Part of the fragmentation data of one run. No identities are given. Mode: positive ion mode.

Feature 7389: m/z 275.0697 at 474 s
69.030|50
70.063|50
72.082|50
84.044|100
84.079|100
97.026|50
98.094|50
99.098|50
112.026|100
142.033|100

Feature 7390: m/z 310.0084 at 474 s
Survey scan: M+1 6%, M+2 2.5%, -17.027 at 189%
97.027|4
98.982|3
158.986|3
176.994|100

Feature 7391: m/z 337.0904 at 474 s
97.026|33
98.983|33
124.933|33
124.945|33
125.085|100
132.049|33
142.948|33
176.993|67
204.911|67
221.095|33

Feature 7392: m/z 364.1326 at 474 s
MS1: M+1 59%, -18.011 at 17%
60.043|7
84.042|9
102.056|9
106.052|7
130.053|7
135.025|7
148.060|9
152.059|100
171.072|7
217.075|9

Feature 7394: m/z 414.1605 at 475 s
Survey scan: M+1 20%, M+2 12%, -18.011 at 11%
70.063|13
72.079|7
82.025|7
97.024|7
110.072|20
130.049|13
156.078|100
184.071|13
241.079|20
264.114|13

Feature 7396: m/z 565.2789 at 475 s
70.066|60
86.099|20
126.050|20
177.000|40
226.119|40
243.138|40
248.160|20
327.166|20
362.205|100
565.275|100

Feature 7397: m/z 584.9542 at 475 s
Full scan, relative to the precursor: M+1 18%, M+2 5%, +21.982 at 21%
86.097|3
97.030|6
176.993|100
256.974|6
274.954|6
274.982|8
292.980|39
370.968|6
370.995|6
584.951|6

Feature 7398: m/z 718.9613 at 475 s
314.965|100
426.998|100
525.253|14
690.345|7
718.962|7

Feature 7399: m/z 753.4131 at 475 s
86.095|100
120.077|50
136.077|50
204.077|50
204.093|50
217.133|100
222.085|50
222.101|100
746.447|100
747.476|100

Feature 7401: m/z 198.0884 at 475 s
43.033|32
55.032|48
72.081|63
98.000|48
100.050|63
100.074|48
100.110|100
123.004|63
123.981|32
134.996|48

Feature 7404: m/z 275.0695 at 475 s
70.065|67
72.045|33
73.043|33
84.042|67
84.050|100
98.989|67
100.019|67
142.029|67
169.105|67
172.038|67

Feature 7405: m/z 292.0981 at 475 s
70.063|50
97.024|50
97.033|50
98.028|50
114.052|50
116.063|50
141.038|100
141.046|50
144.059|50

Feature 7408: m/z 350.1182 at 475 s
60.047|15
70.061|15
88.038|15
130.048|15
134.039|15
136.061|100
137.066|15
138.057|15
203.058|15
271.146|15

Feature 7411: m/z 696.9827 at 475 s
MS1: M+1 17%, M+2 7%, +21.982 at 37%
97.026|97
176.998|24
227.065|9
274.968|22
292.977|33
307.032|13
325.032|9
405.000|76
405.025|100
696.989|13

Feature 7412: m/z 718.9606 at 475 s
296.952|15
314.972|100
314.990|22
426.992|91
472.944|8
588.911|8
697.334|8

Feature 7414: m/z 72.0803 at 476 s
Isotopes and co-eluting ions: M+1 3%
42.036|100
72.082|67

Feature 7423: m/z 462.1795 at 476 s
70.064|67
97.034|100
134.043|67
170.051|67
170.066|67
195.075|67
205.074|67
212.093|67
230.110|67
240.107|67

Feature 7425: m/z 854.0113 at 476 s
195.108|6
250.107|6
314.955|6
348.057|6
448.956|12
449.971|18
449.998|100
450.025|81
529.985|12
854.001|44

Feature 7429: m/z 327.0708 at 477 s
70.062|25
88.046|25
96.044|25
97.031|100
98.037|75
98.983|50
115.060|75
126.050|25
136.050|25
138.068|25

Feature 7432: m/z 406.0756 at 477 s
70.032|4
70.062|4
84.042|4
97.029|100
98.028|92
148.054|8
178.940|8
194.071|68
242.097|8
308.114|8

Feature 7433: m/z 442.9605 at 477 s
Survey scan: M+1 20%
70.066|60
110.070|40
130.043|20
136.055|40
136.068|20
170.051|20
216.897|40
231.057|100
247.087|40
328.191|40

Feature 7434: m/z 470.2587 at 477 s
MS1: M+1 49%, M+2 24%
70.062|10
84.077|100
110.060|10
124.039|10
129.101|10
244.154|10
270.060|10
308.156|10
337.182|10
337.221|20

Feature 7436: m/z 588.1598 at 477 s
70.064|49
104.053|16
130.046|16
152.061|16
169.096|16
177.036|33
184.071|65
355.055|33
355.073|100
355.097|33

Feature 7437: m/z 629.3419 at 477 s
70.064|100
72.079|50
84.037|50
84.047|50
86.096|100
101.071|50
126.052|50
129.090|50
129.103|50
372.211|100

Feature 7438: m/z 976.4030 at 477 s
449.215|19
528.194|6
652.851|6
976.403|100

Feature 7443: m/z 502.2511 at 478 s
82.032|50
97.027|100
110.069|50
136.059|50
226.145|50
244.143|50
244.167|100
272.184|100
362.992|50
468.259|50

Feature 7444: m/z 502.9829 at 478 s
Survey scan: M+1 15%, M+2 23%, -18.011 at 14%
97.023|100
113.037|5
176.991|5
209.051|5
227.073|14
245.167|5
274.961|5
289.022|5
292.975|5

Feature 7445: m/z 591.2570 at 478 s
70.062|50
97.026|50
120.082|100
406.168|50
434.247|50
442.225|50
573.332|50
591.253|100

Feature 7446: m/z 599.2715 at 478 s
155.081|33
213.083|67
413.182|67
413.205|100
510.286|33
596.341|33

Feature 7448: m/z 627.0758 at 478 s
134.018|10
134.031|31
188.075|10
204.091|21
205.080|10
223.076|100
332.877|10
371.122|10
372.179|10
428.047|10

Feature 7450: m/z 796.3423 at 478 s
72.079|100
472.260|50
634.328|50
666.305|50

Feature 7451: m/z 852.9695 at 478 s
418.190|11
448.976|100
528.908|11
528.941|45
528.966|23
835.313|11

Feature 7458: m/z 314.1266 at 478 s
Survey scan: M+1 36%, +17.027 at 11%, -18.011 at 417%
136.061|50
184.110|50
212.099|100
212.105|50
240.117|50

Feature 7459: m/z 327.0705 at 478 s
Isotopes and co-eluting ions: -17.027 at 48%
45.044|20
88.047|40
97.024|100
97.035|20
98.030|60
98.984|60
112.044|20
115.058|40
152.078|40
282.050|20

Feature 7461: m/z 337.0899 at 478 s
70.063|17
84.075|17
97.027|35
98.032|17
108.041|35
108.052|52
124.029|35
124.044|52
125.044|52
125.082|100

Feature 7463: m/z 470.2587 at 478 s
70.063|6
73.082|6
84.079|100
129.101|6
177.028|6
253.040|6
270.069|13
432.249|6
470.258|50

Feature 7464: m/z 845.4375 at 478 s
70.060|25
342.139|25
413.162|25
414.171|25
431.163|25
431.180|100
542.221|25
709.359|50
709.430|50
845.446|50

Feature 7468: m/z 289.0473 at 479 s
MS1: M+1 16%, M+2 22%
60.054|50
70.069|100
84.074|50
158.020|50

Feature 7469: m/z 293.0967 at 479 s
69.027|9
74.058|9
86.060|9
97.027|36
98.984|18
114.054|45
132.062|74
132.076|27
160.065|45
176.994|100

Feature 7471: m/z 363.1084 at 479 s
70.060|33
87.049|33
97.026|33
129.101|67
134.077|67
151.097|100
185.055|67
202.088|33
203.074|33
363.106|67

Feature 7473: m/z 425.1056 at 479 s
84.052|100
97.030|29
124.053|19
136.066|39
168.078|19
197.095|19
225.093|39
247.091|19
341.084|29
425.112|19

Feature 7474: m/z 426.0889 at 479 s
96.044|9
97.028|23
114.052|33
136.058|11
186.089|29
196.071|9
211.065|9
214.081|100
239.071|15
265.088|11

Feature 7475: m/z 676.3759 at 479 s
70.059|33
86.095|100
104.047|67
104.056|67
129.094|33
146.060|33
174.060|33
177.082|33
214.077|33
676.378|67

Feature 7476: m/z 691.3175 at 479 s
60.042|33
70.061|33
84.038|33
86.093|33
120.083|100
227.111|67
276.125|67
374.157|100
374.173|67
691.323|67

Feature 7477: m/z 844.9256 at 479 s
86.096|67
120.077|33
413.179|67
413.196|67
431.180|67
629.854|100
709.389|67
709.411|67
787.377|67
844.932|100

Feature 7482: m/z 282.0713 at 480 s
72.082|67
85.026|67
98.057|100
102.051|67
110.020|100
110.058|67
116.066|67
144.066|67
186.084|67
246.092|67

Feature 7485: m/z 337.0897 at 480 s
70.039|13
70.062|13
78.037|13
97.026|38
98.029|25
108.058|25
124.037|50
125.038|38
125.082|100
238.906|25

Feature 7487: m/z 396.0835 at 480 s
70.066|20
84.056|20
97.027|40
102.059|20
129.098|20
136.061|40
140.077|20
165.051|20
166.055|60
184.072|100

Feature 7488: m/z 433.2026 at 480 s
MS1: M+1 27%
60.051|25
89.056|25
102.050|25
133.091|25
170.055|25
175.119|75
221.102|25
304.153|50
355.163|25
433.208|100

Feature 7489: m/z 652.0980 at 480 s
70.061|50
97.027|50
110.078|50
136.066|100
177.103|50
177.118|50
268.135|50
448.946|50
448.979|100
449.000|100

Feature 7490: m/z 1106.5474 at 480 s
204.083|8
1106.545|100

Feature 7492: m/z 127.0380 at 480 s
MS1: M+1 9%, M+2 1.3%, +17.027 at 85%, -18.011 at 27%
85.073|100

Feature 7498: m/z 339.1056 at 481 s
44.049|4
70.068|7
72.079|100
98.032|7
98.983|4
124.945|4
127.062|7
138.057|4
170.059|49
184.069|11

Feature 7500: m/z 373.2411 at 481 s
70.066|100
88.067|33
96.048|33
97.024|33
100.069|33
161.077|33
162.059|67
162.070|67
260.035|67
343.216|67

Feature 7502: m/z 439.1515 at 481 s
84.056|100
97.026|33
97.034|33
126.050|33
126.072|33
147.111|67
150.099|67
239.104|67
260.078|67
403.141|67

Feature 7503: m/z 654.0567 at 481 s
136.064|91
232.075|28
330.075|18
410.029|28
428.023|28
489.976|28
507.993|85
508.018|100
604.014|75
604.083|28

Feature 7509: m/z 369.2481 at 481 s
58.061|16
84.075|16
84.083|8
102.093|16
129.099|8
134.023|16
184.073|24
241.144|24
241.157|24
369.251|100

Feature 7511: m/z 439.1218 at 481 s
46.063|50
70.062|50
147.110|50
147.120|50
150.056|50
168.058|100
355.110|100
367.100|100
404.076|100
421.106|100

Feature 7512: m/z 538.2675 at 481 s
104.054|100
226.143|50
283.057|50

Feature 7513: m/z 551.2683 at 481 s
70.062|34
130.090|34
147.110|100
147.125|34
177.024|17
226.124|34
243.136|17
348.178|52
348.199|34
551.264|69

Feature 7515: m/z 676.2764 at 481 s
70.062|33
70.067|33
86.095|100
98.057|67
104.054|67
129.098|33
130.043|33
146.060|67
146.070|33
174.057|33

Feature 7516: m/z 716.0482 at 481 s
70.061|25
86.097|25
136.055|75
136.061|100
177.105|25
386.992|25
402.191|25
618.065|25
618.103|25
716.041|99

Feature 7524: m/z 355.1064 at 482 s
72.077|100
84.075|50
88.074|50
97.019|50
131.043|100
136.055|100
137.025|100
170.055|100
170.066|50
177.036|50

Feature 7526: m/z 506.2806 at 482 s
70.065|33
86.096|33
96.039|33
128.073|33
136.066|100
176.991|33
225.127|67
326.117|33
377.050|33
462.735|67

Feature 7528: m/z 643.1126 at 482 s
70.065|67
86.095|67
112.047|67
112.062|67
136.051|33
308.075|33
310.113|33
336.014|33
336.038|100
466.925|67

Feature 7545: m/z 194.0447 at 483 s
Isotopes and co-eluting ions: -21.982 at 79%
58.067|31
78.982|31
78.989|31
86.988|31
100.024|46
107.043|31
112.017|31
120.049|31
135.042|100
158.951|77

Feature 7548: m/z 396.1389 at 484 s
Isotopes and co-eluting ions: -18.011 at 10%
92.053|4
97.027|7
102.056|7
120.043|100
138.055|4
166.075|7
168.065|4
184.042|4
184.065|4
259.107|7

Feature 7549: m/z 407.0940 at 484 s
70.062|60
84.047|40
97.027|100
99.031|40
112.049|40
130.045|40
178.060|60
195.088|100
195.100|80
246.085|60

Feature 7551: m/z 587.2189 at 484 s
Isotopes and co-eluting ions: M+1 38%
46.062|3
70.066|3
120.079|3
149.042|3
151.063|3
180.089|100
184.069|3
199.107|3
204.083|7
545.958|7

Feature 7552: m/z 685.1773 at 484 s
70.068|40
86.091|20
136.058|20
199.111|20
211.014|20
271.095|40
556.124|80
556.174|40
610.153|60
685.167|100

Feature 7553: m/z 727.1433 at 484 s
70.062|5
84.077|5
130.078|5
130.096|5
147.110|100
499.217|5

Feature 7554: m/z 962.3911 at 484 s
374.160|100
435.217|100
528.171|50
528.191|75
528.210|75
612.324|50
627.251|50
627.308|100
627.346|50
628.315|50

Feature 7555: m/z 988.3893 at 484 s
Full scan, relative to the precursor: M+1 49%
473.192|4
473.210|2
473.228|3
602.268|1
878.096|1
962.362|1
962.414|1
970.374|1
985.305|2
988.395|100

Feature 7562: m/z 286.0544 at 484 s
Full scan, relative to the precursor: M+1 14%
84.041|100
110.070|50
130.088|50
194.036|50

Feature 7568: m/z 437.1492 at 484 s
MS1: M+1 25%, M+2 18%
70.068|50
97.026|50
116.068|50
136.061|75
136.092|50
142.952|50
155.051|50
184.094|75
259.105|100
335.075|100

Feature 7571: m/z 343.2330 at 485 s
58.064|67
70.061|33
70.069|67
72.081|33
128.070|100
221.125|67
262.883|67
263.147|100
325.027|67
343.232|67

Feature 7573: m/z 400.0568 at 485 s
56.050|16
97.027|85
98.033|24
102.059|24
136.063|83
137.055|24
137.064|44
200.046|32
250.092|58
251.091|100

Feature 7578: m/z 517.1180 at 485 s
97.024|19
136.055|76
136.064|100
170.051|57
170.061|38
339.079|19
348.044|38
348.073|94
348.099|19
484.282|57

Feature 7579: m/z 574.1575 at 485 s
70.068|67
138.052|67
168.069|100
170.051|67
170.062|67
186.070|33
204.085|100
380.129|67
398.134|33
428.009|33

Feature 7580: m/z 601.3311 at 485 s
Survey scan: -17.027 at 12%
70.066|6
97.029|6
102.050|6
195.108|11
213.106|11
213.120|22
310.167|17
310.202|11
407.226|100
504.266|11

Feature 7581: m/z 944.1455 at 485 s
335.083|8
335.095|6
428.038|8
437.160|23
517.111|15
517.143|11
535.131|6
926.136|6
926.162|8
944.150|100

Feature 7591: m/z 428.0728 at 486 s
130.053|3
136.059|100
177.034|5
178.028|2
231.044|2
232.049|5
235.017|2
299.058|5
330.055|2
348.067|6

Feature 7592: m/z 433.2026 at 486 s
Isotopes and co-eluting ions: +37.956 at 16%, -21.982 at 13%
70.066|100
129.093|33
130.091|33
136.059|67
141.100|33
175.117|100
295.143|67
304.158|100
415.178|67
415.210|67

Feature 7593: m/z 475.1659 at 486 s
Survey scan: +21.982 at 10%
70.065|100
70.072|67
102.054|67
185.088|100
213.081|67
213.099|67
245.077|67
342.144|100
360.141|67
395.098|67

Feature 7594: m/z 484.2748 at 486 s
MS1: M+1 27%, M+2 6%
84.079|3
177.037|1
231.040|1
235.027|1
351.244|7
355.081|2
369.230|2
369.251|1
482.771|1
484.282|100

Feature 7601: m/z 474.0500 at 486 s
96.045|25
136.053|25
152.050|25
182.074|100
182.084|50
262.106|50
337.087|25
376.068|75
376.090|75
394.087|100

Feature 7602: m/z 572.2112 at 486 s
70.061|33
86.100|33
184.072|33
360.117|67
360.149|67
398.216|33
572.219|100

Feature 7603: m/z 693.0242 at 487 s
86.092|50
97.016|50
97.030|100
120.079|50
307.022|100
386.987|100
465.017|100
483.021|100
581.009|100
595.027|100

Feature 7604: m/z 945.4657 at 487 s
70.069|33
72.079|33
86.090|33
86.101|33
120.080|33
211.141|67
437.157|67
518.121|67
903.352|67
945.454|100

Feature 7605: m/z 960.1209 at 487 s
86.095|50
136.079|50
204.091|50
245.110|50
330.044|100
330.075|50
483.012|50
533.088|50
636.056|50
942.069|100

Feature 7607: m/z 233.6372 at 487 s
58.065|50
123.047|50
123.063|100
134.094|50
161.091|50
162.077|50
162.096|100
227.130|100
228.981|100
229.151|100

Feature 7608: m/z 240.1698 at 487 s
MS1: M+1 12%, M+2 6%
58.064|100
70.065|100
84.079|50
110.069|50
128.095|50
149.074|50
195.112|100

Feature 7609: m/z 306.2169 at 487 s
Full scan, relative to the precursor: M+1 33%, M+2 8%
46.064|50
70.065|50
112.089|50
116.105|100

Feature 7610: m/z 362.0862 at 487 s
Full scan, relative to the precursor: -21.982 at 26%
72.055|12
150.073|100
156.085|12
204.095|12

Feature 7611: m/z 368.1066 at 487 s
70.025|50
72.080|50
75.041|50
84.042|100
105.103|50
110.069|50
130.048|100
152.026|50
152.045|100
185.071|100

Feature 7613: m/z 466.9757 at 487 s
70.063|33
84.077|33
84.084|33
102.050|33
130.086|100
147.115|100
191.039|33
225.127|33
255.051|33
395.282|67

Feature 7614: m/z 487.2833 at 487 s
70.063|33
84.079|33
97.026|100
97.034|67
99.032|33
112.050|33
184.080|33
354.244|33
371.130|33
389.109|67

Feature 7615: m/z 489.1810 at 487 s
70.063|67
84.039|33
102.048|33
129.097|33
130.083|33
185.090|67
199.105|67
209.091|67
264.041|67
342.128|100

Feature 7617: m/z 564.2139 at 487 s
70.066|100
134.038|50
159.082|50
195.066|50
205.083|100
296.855|100
342.113|50
392.860|100
522.920|100
564.219|100

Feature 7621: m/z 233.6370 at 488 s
70.063|25
80.053|25
83.034|25
84.044|25
84.077|25
86.992|25
123.049|50
123.060|100
134.088|25
161.077|25

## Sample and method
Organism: Homo sapiens
Acquired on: ABI Sciex 6600 TripleTOF
Sample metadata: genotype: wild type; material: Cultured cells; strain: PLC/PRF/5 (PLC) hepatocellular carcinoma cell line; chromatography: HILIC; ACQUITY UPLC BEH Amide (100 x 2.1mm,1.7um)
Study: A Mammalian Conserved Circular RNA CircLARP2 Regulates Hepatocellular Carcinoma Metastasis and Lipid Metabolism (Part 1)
